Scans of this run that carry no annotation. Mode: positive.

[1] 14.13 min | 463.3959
mass/charge | Rel. Int.
109.099 | 30
135.008 | 31
158.965 | 28
167.987 | 31
210.004 | 29
214.259 | 31
242.285 | 38
249.160 | 29
261.112 | 36
460.388 | 30
461.267 | 34
461.279 | 33
461.378 | 79
463.394 | 100

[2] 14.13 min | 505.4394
mass/charge | Rel. Int.
156.984 | 28
227.160 | 23
256.264 | 100
284.293 | 45
324.191 | 30
340.352 | 35
351.795 | 30
418.985 | 24
489.433 | 26
502.418 | 42
502.503 | 25
503.422 | 35
503.518 | 31
505.440 | 34

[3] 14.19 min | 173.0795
mass/charge | Rel. Int.
117.106 | 10
131.070 | 9
134.100 | 6
135.101 | 8
143.073 | 11
148.975 | 5
149.116 | 6
157.079 | 8
173.078 | 100

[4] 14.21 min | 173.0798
mass/charge | Rel. Int.
107.966 | 10
135.108 | 12
141.071 | 7
145.077 | 10
159.088 | 13
160.096 | 16
161.927 | 5
173.078 | 100

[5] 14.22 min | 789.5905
mass/charge | Rel. Int.
109.098 | 10
135.001 | 12
150.127 | 21
158.964 | 14
173.117 | 15
217.107 | 10
226.966 | 10
447.320 | 10
484.343 | 10
527.378 | 9
579.518 | 9
619.519 | 12
787.621 | 14
789.579 | 100

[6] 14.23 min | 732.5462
mass/charge | Rel. Int.
116.053 | 19
150.128 | 59
172.116 | 22
173.077 | 19
204.082 | 18
256.922 | 18
306.275 | 16
438.291 | 17
462.251 | 24
585.438 | 22
589.554 | 20
730.346 | 17
730.566 | 23
732.541 | 100

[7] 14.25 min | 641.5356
mass/charge | Rel. Int.
136.111 | 14
150.128 | 93
283.259 | 10
311.295 | 10
597.461 | 14
599.434 | 13
599.474 | 18
600.481 | 15
601.470 | 12
638.566 | 11
639.402 | 13
639.509 | 10
639.549 | 16
641.530 | 100

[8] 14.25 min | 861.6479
mass/charge | Rel. Int.
129.992 | 44
150.126 | 66
151.132 | 44
226.955 | 59
265.951 | 43
266.159 | 43
270.053 | 45
339.878 | 53
585.465 | 41
588.539 | 59
632.560 | 58
637.183 | 41
664.364 | 41
859.648 | 100

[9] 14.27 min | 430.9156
mass/charge | Rel. Int.
154.048 | 11
164.143 | 10
175.055 | 10
191.087 | 12
205.044 | 12
217.106 | 12
226.951 | 100
239.040 | 11
333.230 | 10
364.901 | 11
429.281 | 10
429.313 | 13
429.353 | 11
429.380 | 28

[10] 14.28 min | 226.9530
mass/charge | Rel. Int.
109.099 | 64
111.114 | 62
116.951 | 100
142.128 | 64
156.087 | 64
158.968 | 62
160.976 | 68
170.078 | 58
183.095 | 56
195.088 | 64
197.101 | 80
210.128 | 94
225.137 | 67
225.200 | 88

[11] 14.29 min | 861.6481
mass/charge | Rel. Int.
117.080 | 10
135.106 | 9
151.127 | 14
172.116 | 9
226.959 | 9
237.148 | 10
270.971 | 13
287.240 | 9
479.185 | 10
565.074 | 9
579.365 | 10
793.609 | 19
859.692 | 12
861.636 | 100

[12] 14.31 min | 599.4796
mass/charge | Rel. Int.
121.089 | 9
136.112 | 18
150.128 | 44
229.184 | 10
311.313 | 10
312.332 | 9
336.923 | 10
555.447 | 10
557.465 | 11
561.366 | 9
596.505 | 12
596.609 | 21
597.462 | 86
599.476 | 100

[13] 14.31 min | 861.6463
mass/charge | Rel. Int.
158.962 | 7
172.110 | 7
213.203 | 7
217.101 | 18
287.115 | 9
313.200 | 7
437.259 | 7
573.564 | 7
609.490 | 7
796.586 | 8
858.089 | 7
859.086 | 8
859.746 | 7
861.644 | 100

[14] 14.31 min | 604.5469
mass/charge | Rel. Int.
150.127 | 100
175.074 | 14
345.349 | 14
401.939 | 15
433.033 | 15
559.484 | 15
562.526 | 19
567.460 | 16
601.432 | 30
601.466 | 20
601.545 | 35
602.146 | 15
602.476 | 27
602.560 | 96

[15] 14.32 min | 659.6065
mass/charge | Rel. Int.
135.004 | 18
136.114 | 21
150.128 | 100
151.133 | 17
173.086 | 11
269.187 | 11
401.225 | 12
593.495 | 11
593.567 | 16
615.462 | 14
616.478 | 12
656.606 | 17
657.617 | 18
659.605 | 62

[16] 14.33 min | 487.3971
mass/charge | Rel. Int.
150.123 | 30
151.154 | 31
161.125 | 34
167.992 | 41
182.197 | 28
219.101 | 35
286.987 | 33
353.095 | 29
447.365 | 29
484.500 | 52
485.385 | 56
485.432 | 32
485.492 | 34
487.396 | 100

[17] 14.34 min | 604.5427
mass/charge | Rel. Int.
136.109 | 20
150.127 | 87
201.108 | 23
226.954 | 29
286.151 | 24
318.004 | 21
535.575 | 20
561.415 | 21
563.404 | 21
601.455 | 33
601.488 | 66
601.534 | 56
602.479 | 37
602.561 | 100

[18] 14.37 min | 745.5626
mass/charge | Rel. Int.
135.001 | 9
136.112 | 16
150.128 | 24
151.132 | 7
305.238 | 8
473.317 | 7
474.946 | 9
674.456 | 7
742.497 | 8
742.582 | 10
742.739 | 11
743.162 | 8
743.617 | 12
745.556 | 100

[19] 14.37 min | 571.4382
mass/charge | Rel. Int.
172.121 | 23
173.086 | 18
175.155 | 17
471.349 | 38
472.331 | 19
486.366 | 18
528.433 | 18
529.442 | 17
552.438 | 17
568.472 | 23
568.581 | 25
569.454 | 67
569.575 | 22
571.443 | 100

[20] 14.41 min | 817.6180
mass/charge | Rel. Int.
116.053 | 13
135.003 | 13
150.128 | 59
158.969 | 19
184.079 | 13
270.973 | 17
311.290 | 13
418.924 | 14
581.432 | 15
670.426 | 15
679.863 | 15
749.507 | 23
815.638 | 22
817.610 | 100

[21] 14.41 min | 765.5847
mass/charge | Rel. Int.
150.127 | 100
151.025 | 14
172.116 | 18
173.088 | 15
196.110 | 14
204.086 | 14
351.299 | 16
489.922 | 14
747.542 | 15
762.542 | 15
762.680 | 14
763.565 | 16
763.624 | 24
765.579 | 85

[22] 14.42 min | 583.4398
mass/charge | Rel. Int.
116.051 | 16
150.126 | 21
309.220 | 16
311.926 | 19
539.428 | 18
541.434 | 30
543.452 | 17
544.455 | 16
545.458 | 16
580.491 | 23
580.572 | 37
581.480 | 50
581.583 | 20
583.435 | 100

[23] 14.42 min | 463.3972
mass/charge | Rel. Int.
150.125 | 27
171.060 | 32
223.159 | 29
242.280 | 40
327.230 | 38
333.942 | 22
338.196 | 23
380.996 | 25
393.359 | 27
415.335 | 26
425.007 | 34
461.326 | 25
461.394 | 31
463.399 | 100

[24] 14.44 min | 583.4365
mass/charge | Rel. Int.
151.132 | 15
226.949 | 18
483.347 | 14
536.566 | 23
539.426 | 16
540.421 | 13
541.428 | 20
543.450 | 22
545.473 | 18
580.578 | 16
581.442 | 19
581.469 | 18
581.582 | 30
583.434 | 100

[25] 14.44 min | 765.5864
mass/charge | Rel. Int.
150.128 | 45
160.963 | 10
207.107 | 10
216.933 | 10
226.948 | 19
297.163 | 13
302.048 | 11
383.331 | 11
473.932 | 11
483.324 | 12
614.432 | 10
762.610 | 10
763.549 | 18
765.585 | 100

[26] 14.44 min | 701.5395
mass/charge | Rel. Int.
135.107 | 13
150.127 | 100
151.132 | 18
226.952 | 32
308.293 | 15
376.268 | 13
430.913 | 48
498.895 | 16
559.507 | 12
566.885 | 11
641.565 | 12
658.514 | 13
698.989 | 12
701.529 | 80

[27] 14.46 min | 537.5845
mass/charge | Rel. Int.
129.989 | 7
150.126 | 7
265.969 | 7
270.312 | 7
284.294 | 15
497.230 | 8
497.378 | 20
498.384 | 9
500.319 | 7
516.342 | 8
534.427 | 9
534.475 | 12
535.490 | 15
537.577 | 100

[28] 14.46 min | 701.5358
mass/charge | Rel. Int.
150.127 | 100
151.129 | 18
158.967 | 14
226.950 | 31
295.279 | 9
325.269 | 30
350.270 | 8
376.258 | 10
430.914 | 31
498.908 | 14
563.544 | 13
698.637 | 11
699.592 | 12
701.532 | 85

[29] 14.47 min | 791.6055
mass/charge | Rel. Int.
150.127 | 36
185.077 | 12
217.104 | 24
229.120 | 14
309.257 | 13
430.907 | 17
476.952 | 13
553.397 | 14
787.604 | 21
788.523 | 14
788.637 | 41
789.409 | 13
789.607 | 20
791.596 | 100

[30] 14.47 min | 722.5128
mass/charge | Rel. Int.
135.004 | 11
136.112 | 14
145.993 | 9
150.127 | 100
151.132 | 14
155.184 | 9
176.996 | 10
191.180 | 9
216.928 | 10
532.360 | 10
595.470 | 10
719.472 | 10
720.662 | 9
722.507 | 26

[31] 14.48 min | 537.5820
mass/charge | Rel. Int.
111.122 | 12
169.103 | 11
255.257 | 11
264.267 | 11
265.956 | 17
271.249 | 11
284.294 | 24
285.299 | 11
404.916 | 17
499.392 | 22
534.475 | 32
535.403 | 12
535.496 | 28
537.581 | 100

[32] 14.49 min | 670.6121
mass/charge | Rel. Int.
109.099 | 7
136.113 | 16
150.128 | 100
151.129 | 10
158.965 | 7
204.167 | 6
283.259 | 6
325.273 | 12
350.247 | 11
532.474 | 6
633.505 | 7
667.775 | 7
668.604 | 7
670.612 | 31

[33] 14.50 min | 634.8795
mass/charge | Rel. Int.
150.127 | 100
151.134 | 26
158.963 | 23
226.948 | 15
362.928 | 32
430.911 | 68
566.869 | 13
594.324 | 12
595.442 | 33
597.458 | 15
631.462 | 17
631.495 | 14
632.556 | 19
632.608 | 30

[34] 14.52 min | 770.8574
mass/charge | Rel. Int.
150.127 | 100
158.967 | 20
167.982 | 33
172.122 | 14
184.072 | 34
189.136 | 14
226.952 | 50
227.947 | 13
430.915 | 41
498.906 | 30
566.881 | 23
588.532 | 13
768.543 | 16
768.587 | 20

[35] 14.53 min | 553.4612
mass/charge | Rel. Int.
172.112 | 11
175.148 | 7
282.285 | 11
299.354 | 7
510.490 | 7
511.397 | 11
513.430 | 7
515.436 | 10
550.538 | 11
550.630 | 49
551.442 | 12
551.538 | 10
551.636 | 35
553.461 | 100

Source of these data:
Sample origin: Veillonella sp. 6127
Instrument: maXis
Material: biofilm extract
Data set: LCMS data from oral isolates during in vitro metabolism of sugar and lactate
